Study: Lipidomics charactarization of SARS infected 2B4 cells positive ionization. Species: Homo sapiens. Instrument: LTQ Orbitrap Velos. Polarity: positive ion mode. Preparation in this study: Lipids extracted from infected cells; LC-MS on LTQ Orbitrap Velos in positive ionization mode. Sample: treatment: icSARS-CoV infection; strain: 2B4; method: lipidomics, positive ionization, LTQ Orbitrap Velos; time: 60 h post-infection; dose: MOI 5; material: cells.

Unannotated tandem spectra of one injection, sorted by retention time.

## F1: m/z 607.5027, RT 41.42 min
Mass|RelativeIntensity
261.2412|3
265.1769|2
267.2171|2
277.2239|3
279.2492|84
291.1616|3
309.2164|4
495.3003|8
551.3530|100
589.5273|10

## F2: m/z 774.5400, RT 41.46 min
Mass|RelativeIntensity
184.0155|4
385.2602|32
390.2538|100
633.5544|4
756.5507|13

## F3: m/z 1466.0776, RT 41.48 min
Mass|RelativeIntensity
692.6146|35
693.6462|58
694.6617|34
706.6329|13
707.6025|21
708.7131|17
718.6123|71
719.6008|96
720.6348|100
732.6461|64
733.6055|49
734.5772|60
746.6480|60
747.6198|79
748.6989|58
760.7856|40
761.5812|27
762.7092|20
772.6614|41
773.6779|37
774.6906|15
1407.2695|32

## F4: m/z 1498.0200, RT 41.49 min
Mass|RelativeIntensity
496.4443|3
692.5607|3
705.6810|5
706.5972|22
716.6198|9
718.6315|4
720.7052|7
732.5482|86
746.6641|11
766.5920|100
780.7196|13
781.9847|3
782.6691|18
792.6936|22
793.5668|5
794.6349|3
806.5983|6
851.7526|2
915.7822|4
965.7104|5
976.7880|3
1439.1005|7

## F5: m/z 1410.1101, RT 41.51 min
Mass|RelativeIntensity
692.5782|91
693.5967|15
694.6763|6
706.5966|13
716.7078|7
717.6282|9
718.6000|100
719.5453|4
720.6210|3
732.6362|14
875.6788|9
900.7555|2
901.6383|8
1351.1088|5

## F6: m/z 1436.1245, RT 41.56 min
Mass|RelativeIntensity
692.5692|13
693.6982|3
716.6467|6
717.5846|8
718.6075|100
719.5995|16
720.5967|10
731.6945|2
732.6243|15
733.7347|2
744.6326|14
746.6149|4
758.6550|3
901.6609|8
1377.1848|6

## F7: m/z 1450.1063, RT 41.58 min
Mass|RelativeIntensity
691.6362|2
692.6229|61
706.5957|12
716.6649|7
717.6290|10
718.6442|100
730.6431|3
731.6529|2
732.6178|67
733.6402|11
734.6113|8
744.7140|6
746.6946|18
758.5912|46
759.7531|2
760.7466|3
772.6293|10
901.7925|5
915.7118|8
930.7479|2
941.6521|6
1391.1534|11

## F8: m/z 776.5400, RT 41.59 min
Mass|RelativeIntensity
184.0402|3
385.3055|18
386.3024|32
387.3091|22
390.3086|69
391.2971|100
392.2758|49
392.9379|2
591.5976|4
635.5884|8
757.6436|4
758.5954|30

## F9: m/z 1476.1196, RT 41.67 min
Mass|RelativeIntensity
692.5970|27
706.6838|4
716.5844|10
717.7570|10
718.6167|100
719.2198|4
732.5632|28
734.6638|4
742.6653|5
743.7074|4
744.6620|27
746.6478|4
758.6008|90
759.6431|11
760.6352|12
772.6622|16
784.7249|22
798.6783|5
901.7396|5
941.6981|10
967.7628|3
1417.2148|8

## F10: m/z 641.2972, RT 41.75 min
Mass|RelativeIntensity
249.2189|4
267.2167|62
339.9894|18
529.4359|3
570.4933|4
585.4379|43
622.6309|2
624.2264|100

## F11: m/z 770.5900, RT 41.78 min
Mass|RelativeIntensity
184.0521|100
185.0452|24
186.0408|10
386.2682|5
487.2502|2
505.2767|4
629.5865|26
647.5767|10
727.5220|98
728.2177|5
770.5950|4

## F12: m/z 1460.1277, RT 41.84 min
Mass|RelativeIntensity
692.5725|41
693.5690|7
694.6669|3
706.5660|6
716.5994|13
717.6079|6
718.5961|100
732.6843|10
742.5973|64
743.6066|6
744.6099|22
756.6331|11
758.7054|3
767.5780|5
768.6124|46
769.6610|3
782.6742|7
875.7161|3
901.7695|3
925.7234|6
951.7382|4
1401.1974|9

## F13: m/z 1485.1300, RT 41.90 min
Mass|RelativeIntensity
692.5750|34
693.6147|34
716.6234|30
717.5970|32
718.5874|100
719.5837|90
732.6728|7
733.5961|10
742.6530|22
743.6056|25
766.5622|58
767.5912|72
768.5802|60
769.6321|57
780.6686|12
781.5476|12
782.6502|7
783.7041|7
792.5491|26
793.6759|23
902.7335|7
1426.1349|19

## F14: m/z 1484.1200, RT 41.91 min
Mass|RelativeIntensity
690.7099|4
692.6854|32
706.7411|4
716.6079|36
717.6135|4
718.6356|100
730.6533|8
732.7240|11
742.6259|33
756.6404|4
766.6079|66
767.6038|6
768.6395|70
780.7352|13
782.6427|7
792.6222|31
794.6945|5
806.7969|6
901.7584|5
949.7732|11
951.7958|4
1425.2189|13

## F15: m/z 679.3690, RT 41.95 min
Mass|RelativeIntensity
184.0232|3
305.3021|17
322.0158|35
323.3226|100
623.4412|13
662.2906|92

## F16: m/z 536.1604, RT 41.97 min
Mass|RelativeIntensity
149.0437|44
167.0542|13
221.0826|10
223.0619|8
225.0411|3
239.0933|5
264.2666|3
281.0491|64
299.0595|100
326.9634|3
341.0153|8
344.9736|23
359.0258|15
415.0333|35
423.2053|4
479.2674|35
480.2704|11

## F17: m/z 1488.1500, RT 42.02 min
Mass|RelativeIntensity
716.6368|6
718.6134|54
719.6012|79
720.6213|50
732.6088|9
733.6061|8
734.6611|8
742.6132|20
744.6642|16
745.6163|10
746.6753|18
768.6002|64
769.6161|100
770.6364|55
772.6212|10
782.5713|8
783.6357|14
784.6253|13
795.7209|7
952.7318|9
953.7568|6
1429.1766|16

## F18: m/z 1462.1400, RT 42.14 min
Mass|RelativeIntensity
692.5300|13
693.6815|20
694.6713|5
706.5024|4
716.6528|8
718.6082|100
719.5989|42
720.5990|31
732.6360|11
733.6228|4
742.6505|25
743.6624|35
744.6166|82
746.6505|10
757.5618|4
758.5792|18
768.6655|8
769.6699|20
770.6995|12
926.8733|4
927.6726|12
1403.1315|12

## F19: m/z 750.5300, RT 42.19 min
Mass|RelativeIntensity
361.2606|3
364.2585|31
365.2560|32
366.2555|16
385.2552|6
386.2769|12
387.2582|12
390.2754|12
609.5446|100
732.5731|14

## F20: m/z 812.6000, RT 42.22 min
Mass|RelativeIntensity
184.0270|100
185.0037|22
186.0044|5
627.5644|21
753.5270|3

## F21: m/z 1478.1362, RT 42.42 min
Mass|RelativeIntensity
717.6761|4
718.5958|100
719.6036|4
732.5978|11
734.6904|6
735.6691|2
743.6564|2
744.7156|11
759.9109|3
760.6082|70
774.6246|14
901.6564|3
943.7793|11
1419.1974|7

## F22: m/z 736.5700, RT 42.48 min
Mass|RelativeIntensity
124.9988|4
184.0719|100
185.0755|26
186.0761|11

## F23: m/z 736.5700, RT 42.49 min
Mass|RelativeIntensity
184.0364|100
185.0234|29
186.0017|12
359.2377|11
378.2755|34
718.5707|7

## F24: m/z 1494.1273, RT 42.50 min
Mass|RelativeIntensity
732.5546|2
733.6480|4
734.6183|86
735.5969|3
748.6362|13
759.6639|2
760.6353|100
761.6411|5
762.7199|2
774.6176|15
917.6548|6
943.6959|6
1435.2089|7

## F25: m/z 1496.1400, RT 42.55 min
Mass|RelativeIntensity
734.6097|58
735.6152|94
736.6210|46
748.6388|7
749.6453|14
750.6187|6
760.6420|58
761.6230|100
762.6228|61
763.7437|2
774.5986|9
775.6671|17
776.6233|9
846.7866|2
917.7240|3
918.7592|6
919.7220|5
944.7426|8
945.7240|5
1437.2423|13

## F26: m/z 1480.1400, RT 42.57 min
Mass|RelativeIntensity
718.5688|70
719.5743|100
720.5643|69
732.7104|6
733.5964|12
734.5710|30
735.6396|13
736.5688|8
744.6355|12
745.6126|26
746.5966|25
748.6470|4
760.5936|57
761.6096|77
762.5833|45
774.6200|11
775.6074|13
776.6733|7
943.7224|8
944.6772|15
945.6538|7
1421.2009|17

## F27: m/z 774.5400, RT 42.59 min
Mass|RelativeIntensity
184.0285|7
198.0317|5
385.2706|33
390.2741|100
633.5455|4
756.5559|14

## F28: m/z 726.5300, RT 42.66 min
Mass|RelativeIntensity
361.2563|16
362.2717|31
363.2665|22
364.2488|70
365.2456|100
366.2462|55
585.5446|3
708.5596|36

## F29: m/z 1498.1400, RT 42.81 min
Mass|RelativeIntensity
734.5918|22
735.5696|75
736.6069|93
737.6225|68
738.6733|23
749.6420|14
750.6235|14
751.5833|11
752.6390|5
760.6000|20
761.5975|73
762.5928|100
763.5916|77
764.6072|29
775.7430|11
776.6462|16
777.6238|15
919.8041|6
920.7689|5
945.7164|6
946.6060|4
1439.2076|13

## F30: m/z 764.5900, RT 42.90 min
Mass|RelativeIntensity
184.0122|100
185.0047|53
186.0067|54
186.9815|14
188.0320|2
623.6270|5
705.6097|6
